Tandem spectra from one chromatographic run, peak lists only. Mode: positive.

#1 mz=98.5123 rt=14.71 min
```text
74.938 / 6
77.997 / 6
86.003 / 6
86.977 / 4
87.004 / 73
89.008 / 4
89.025 / 7
90.008 / 4
90.949 / 8
95.014 / 10
95.936 / 3
96.011 / 100
96.117 / 6
97.008 / 39
```

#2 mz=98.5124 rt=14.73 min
```text
78.001 / 6
86.006 / 9
86.982 / 4
87.005 / 91
89.063 / 4
90.947 / 8
92.950 / 2
95.011 / 3
95.032 / 4
96.010 / 100
97.010 / 25
```

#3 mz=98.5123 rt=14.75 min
```text
85.987 / 3
86.006 / 5
87.004 / 87
87.055 / 3
88.004 / 4
95.011 / 5
96.010 / 100
96.084 / 4
97.010 / 13
```

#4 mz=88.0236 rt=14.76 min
```text
74.935 / 12
77.004 / 17
81.939 / 19
86.007 / 100
```

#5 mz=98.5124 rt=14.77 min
```text
78.001 / 12
86.009 / 3
86.971 / 3
87.005 / 100
90.947 / 5
95.013 / 4
96.010 / 80
97.010 / 5
```

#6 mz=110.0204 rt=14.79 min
```text
77.999 / 6
86.007 / 7
87.004 / 100
95.011 / 4
96.010 / 92
97.009 / 3
98.015 / 10
99.013 / 30
99.948 / 3
105.015 / 14
110.020 / 9
```

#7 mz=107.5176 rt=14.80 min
```text
75.001 / 30
78.001 / 45
86.006 / 100
87.001 / 93
90.904 / 20
95.012 / 86
96.009 / 35
97.952 / 48
98.013 / 24
99.104 / 31
104.016 / 52
```

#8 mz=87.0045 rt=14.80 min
```text
77.998 / 21
87.004 / 100
```

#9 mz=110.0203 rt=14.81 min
```text
77.999 / 6
86.006 / 4
87.004 / 100
95.012 / 3
96.010 / 74
97.011 / 3
98.014 / 8
99.013 / 21
105.016 / 9
110.021 / 7
```

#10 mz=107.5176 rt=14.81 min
```text
78.931 / 13
85.895 / 8
86.008 / 100
86.107 / 12
87.005 / 47
95.013 / 80
96.007 / 28
97.004 / 6
97.955 / 15
98.014 / 36
```

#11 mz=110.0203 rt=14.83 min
```text
78.000 / 6
86.007 / 7
87.004 / 100
95.012 / 4
96.010 / 76
97.010 / 3
98.014 / 4
99.014 / 26
99.949 / 2
105.014 / 9
108.019 / 3
110.020 / 9
```

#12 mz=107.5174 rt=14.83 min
```text
77.002 / 8
85.920 / 3
86.006 / 100
86.054 / 6
87.003 / 16
88.948 / 6
95.012 / 60
96.009 / 46
97.933 / 5
98.012 / 8
104.017 / 7
```

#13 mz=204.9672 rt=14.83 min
```text
105.035 / 24
128.950 / 19
137.983 / 10
139.988 / 24
151.014 / 10
160.019 / 56
161.051 / 10
163.940 / 11
169.025 / 13
172.027 / 39
178.024 / 9
183.034 / 14
185.056 / 16
186.058 / 12
192.041 / 100
198.045 / 10
199.036 / 16
204.967 / 20
```

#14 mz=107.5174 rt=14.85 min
```text
86.007 / 63
90.025 / 12
95.012 / 100
98.014 / 35
104.016 / 9
```

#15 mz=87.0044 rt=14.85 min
```text
76.514 / 48
87.003 / 100
```

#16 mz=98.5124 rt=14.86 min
```text
78.000 / 6
86.006 / 4
87.004 / 89
90.948 / 8
95.012 / 6
96.010 / 100
97.009 / 3
```

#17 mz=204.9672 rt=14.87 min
```text
108.958 / 5
114.974 / 20
124.959 / 4
128.950 / 7
141.978 / 5
157.983 / 5
160.018 / 16
162.139 / 5
163.995 / 5
169.021 / 9
172.025 / 16
180.976 / 8
181.975 / 8
183.033 / 8
185.061 / 12
190.065 / 5
192.039 / 100
204.969 / 17
```

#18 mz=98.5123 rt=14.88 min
```text
77.999 / 6
86.006 / 6
87.004 / 89
90.949 / 4
95.014 / 4
96.009 / 100
97.010 / 3
```

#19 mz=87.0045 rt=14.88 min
```text
86.007 / 100
87.003 / 9
```

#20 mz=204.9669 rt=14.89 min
```text
114.971 / 17
128.950 / 11
146.964 / 4
147.013 / 4
157.067 / 4
160.016 / 13
163.949 / 4
172.027 / 21
175.041 / 12
181.035 / 10
181.153 / 4
181.951 / 7
185.060 / 18
192.040 / 100
192.956 / 4
194.980 / 4
199.035 / 5
201.871 / 5
```

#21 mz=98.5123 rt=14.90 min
```text
77.999 / 8
86.007 / 7
87.005 / 88
88.008 / 2
90.947 / 4
95.009 / 2
95.988 / 2
96.010 / 100
97.010 / 6
```

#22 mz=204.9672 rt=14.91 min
```text
108.957 / 7
114.970 / 14
116.962 / 6
128.952 / 11
131.974 / 7
146.962 / 17
149.992 / 6
160.017 / 34
160.051 / 14
163.940 / 15
169.024 / 17
172.027 / 20
181.030 / 14
185.060 / 17
186.059 / 10
192.039 / 100
193.043 / 10
200.055 / 8
```

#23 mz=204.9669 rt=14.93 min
```text
84.964 / 16
108.964 / 14
114.973 / 38
145.931 / 20
146.961 / 38
160.016 / 85
164.200 / 16
169.034 / 15
172.029 / 52
178.029 / 29
181.949 / 24
185.058 / 24
186.954 / 26
192.038 / 100
199.944 / 21
200.084 / 17
202.917 / 17
204.970 / 15
```

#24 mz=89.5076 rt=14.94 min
```text
77.999 / 4
86.006 / 4
87.005 / 100
```

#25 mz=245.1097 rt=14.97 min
```text
128.060 / 29
131.054 / 17
137.987 / 16
141.959 / 15
142.988 / 15
145.067 / 22
171.072 / 15
184.100 / 15
185.061 / 16
189.053 / 100
194.949 / 22
201.056 / 55
207.901 / 16
213.028 / 15
226.889 / 15
226.919 / 21
239.026 / 27
243.076 / 22
```

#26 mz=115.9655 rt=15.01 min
```text
82.947 / 2
90.948 / 100
91.945 / 2
92.943 / 3
100.943 / 18
103.018 / 4
108.959 / 23
109.959 / 4
113.967 / 11
```

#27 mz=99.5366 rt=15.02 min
```text
78.001 / 4
81.939 / 3
86.008 / 4
87.005 / 100
90.947 / 7
96.010 / 52
```

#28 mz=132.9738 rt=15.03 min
```text
74.940 / 17
78.999 / 10
84.001 / 12
88.004 / 8
90.900 / 19
90.948 / 65
97.007 / 11
99.006 / 11
100.014 / 19
113.962 / 100
114.968 / 8
115.962 / 8
116.972 / 22
119.040 / 11
120.015 / 9
122.014 / 9
125.961 / 9
130.971 / 9
```

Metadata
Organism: Citrus sinensis
Acquired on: maXis 4G
Preparation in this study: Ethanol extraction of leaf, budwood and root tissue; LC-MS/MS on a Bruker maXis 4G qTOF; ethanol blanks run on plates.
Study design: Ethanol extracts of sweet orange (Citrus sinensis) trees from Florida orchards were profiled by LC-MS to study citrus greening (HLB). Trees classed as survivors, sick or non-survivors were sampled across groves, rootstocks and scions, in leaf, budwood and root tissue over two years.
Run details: setting: orchard grove; material: Roots; extract: ethanol; strain: Valencia scion; disease rating: 2.5; genotype: rootstock Swingle
Title: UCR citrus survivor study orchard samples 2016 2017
